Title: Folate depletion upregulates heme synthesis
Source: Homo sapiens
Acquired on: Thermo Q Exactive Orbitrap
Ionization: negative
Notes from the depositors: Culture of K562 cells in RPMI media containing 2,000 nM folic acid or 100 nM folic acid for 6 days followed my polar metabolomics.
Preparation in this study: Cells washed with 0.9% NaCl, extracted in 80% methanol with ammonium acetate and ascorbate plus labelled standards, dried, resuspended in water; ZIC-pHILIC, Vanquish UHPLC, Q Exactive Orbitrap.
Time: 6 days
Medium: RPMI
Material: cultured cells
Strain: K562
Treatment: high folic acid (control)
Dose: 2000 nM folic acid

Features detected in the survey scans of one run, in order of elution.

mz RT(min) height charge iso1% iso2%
287.052 4.87 9.8e4 - - -
310.081 4.87 9.1e4 - - -
135.045 4.87 8.6e4 - - -
234.062 4.87 8.2e4 - - -
261.061 4.87 8.2e4 - - -
273.061 4.89 1.1e5 - - -
139.015 4.90 8.1e5 - - -
212.056 4.90 7.5e5 1 10 -
351.057 4.90 4.9e5 1 12 -
125.035 4.90 3.0e5 - - -
172.061 4.90 2.4e5 - - -
196.025 4.90 1.6e5 - - -
283.057 4.90 1.5e5 - - -
341.099 4.90 1.4e5 - - -
329.051 4.90 8.2e4 - - -
112.988 4.94 3.5e5 - - -
242.030 4.94 1.5e5 - - -
113.996 4.94 1.2e5 - - -
197.009 4.94 1.0e5 - - -
367.031 4.94 9.9e4 - - -
204.040 4.94 9.5e4 - - -
335.081 4.94 9.1e4 - - -
311.088 4.98 4.0e5 1 13 -
182.009 4.98 3.8e5 - - -
249.061 4.98 1.8e5 - - -
168.082 4.98 9.1e4 - - -
399.057 4.98 8.7e4 - - -
328.067 5.00 1.2e5 - - -
210.002 5.01 3.5e5 - - -
322.078 5.01 1.8e5 - - -
112.040 5.01 1.5e5 - - -
236.077 5.01 1.3e5 - - -
197.020 5.01 1.3e5 - - -
318.047 5.01 1.1e5 - - -
341.052 5.01 8.9e4 - - -
240.051 5.03 7.5e5 1 11 -
289.056 5.03 3.2e5 1 15 -
140.035 5.05 6.8e5 - - -
228.051 5.05 6.0e5 1 11 -
179.525 5.05 4.1e5 - - -
86.025 5.05 3.2e5 - - -
193.014 5.05 3.1e5 - - -
212.033 5.05 2.9e5 - - -
321.046 5.05 2.0e5 - - -
115.040 5.05 1.4e5 - - -
122.967 5.05 1.1e5 - - -
211.035 5.05 9.2e4 - - -
311.041 5.07 3.0e5 - - -
288.072 5.08 7.1e5 1 11 -
275.021 5.08 6.2e5 - - -
137.024 5.08 5.3e5 - - -
169.025 5.08 3.1e5 - - -
291.036 5.08 2.9e5 - - -
241.035 5.08 2.7e5 - - -
109.029 5.08 2.4e5 - - -
319.078 5.08 1.9e5 - - -
295.057 5.08 1.5e5 - - -
141.019 5.08 1.4e5 - - -
274.025 5.08 1.4e5 - - -
443.047 5.08 1.1e5 - - -
231.984 5.08 1.1e5 - - -
170.009 5.08 1.0e5 - - -
276.044 5.08 1.0e5 - - -
414.068 5.08 9.1e4 - - -
228.015 5.08 8.9e4 - - -
123.056 5.08 8.4e4 - - -
372.057 5.08 8.3e4 - - -
136.028 5.12 8.3e5 1 7 -
177.040 5.12 3.2e5 - - -
266.043 5.12 2.1e5 - - -
230.038 5.12 1.7e5 - - -
224.017 5.12 1.5e5 - - -
259.093 5.12 1.4e5 - - -
195.030 5.12 1.3e5 - - -
248.041 5.12 9.5e4 - - -
427.061 5.12 9.0e4 - - -
302.052 5.14 1.9e5 - - -
341.070 5.14 1.2e5 1 14 -
378.085 5.14 1.0e5 - - -
145.062 5.16 8.2e5 - - -
334.078 5.16 5.1e5 - - -
116.035 5.16 3.6e5 - - -
331.078 5.16 2.3e5 1 17 -
411.078 5.16 2.0e5 1 18 -
265.056 5.16 1.8e5 - - -
290.051 5.16 1.5e5 - - -
231.051 5.16 1.4e5 - - -
167.035 5.16 1.1e5 - - -
439.099 5.16 1.0e5 - - -
286.068 5.16 1.0e5 - - -
257.030 5.16 1.0e5 - - -
362.062 5.16 9.1e4 - - -
211.044 5.16 8.7e4 - - -
205.035 5.19 6.6e5 - - -
349.041 5.19 1.9e5 1 17 -
299.088 5.19 1.4e5 - - -
281.030 5.19 1.3e5 - - -
294.054 5.19 9.2e4 - - -
373.089 5.23 2.6e5 - - -
159.041 5.27 8.1e5 1 6 -
